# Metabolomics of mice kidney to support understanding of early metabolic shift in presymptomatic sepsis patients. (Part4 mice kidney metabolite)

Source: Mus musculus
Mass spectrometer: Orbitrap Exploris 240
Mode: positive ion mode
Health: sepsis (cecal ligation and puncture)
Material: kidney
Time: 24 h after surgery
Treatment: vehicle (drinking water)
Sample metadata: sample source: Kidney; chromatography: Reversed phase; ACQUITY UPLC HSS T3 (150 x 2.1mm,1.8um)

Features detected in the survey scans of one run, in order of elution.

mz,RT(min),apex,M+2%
615.456,9.53,2.6e5,-
572.437,9.54,3.0e5,-
280.225,9.54,2.8e5,-
264.253,9.54,2.4e5,-
425.215,9.55,1.0e6,-
107.070,9.55,1.0e6,-
329.160,9.55,8.1e5,-
269.209,9.55,3.2e5,-
680.426,9.56,8.7e5,-
600.468,9.56,7.2e5,-
484.385,9.56,4.5e5,-
528.411,9.56,3.6e5,-
440.358,9.57,5.3e5,-
499.314,9.59,1.9e6,-
291.253,9.59,1.4e6,-
396.332,9.59,5.5e5,-
335.279,9.59,5.2e5,-
352.306,9.59,4.4e5,-
308.280,9.59,4.4e5,-
477.301,9.60,1.6e6,-
284.331,9.60,6.3e5,-
724.451,9.60,4.8e5,-
936.569,9.60,4.7e5,-
644.495,9.60,2.7e5,-
330.337,9.61,6.4e5,-
285.206,9.62,1.5e6,-
455.288,9.62,9.4e5,-
892.542,9.62,7.4e5,20
341.172,9.62,2.7e5,-
848.516,9.63,1.1e6,17
433.275,9.63,4.1e5,-
804.490,9.65,1.3e6,19
375.290,9.65,4.2e5,-
395.277,9.65,2.5e5,-
422.311,9.66,1.0e6,-
405.285,9.66,8.8e5,-
593.443,9.66,2.8e5,-
760.464,9.67,1.3e6,14
629.388,9.67,3.1e5,-
397.305,9.67,2.9e5,-
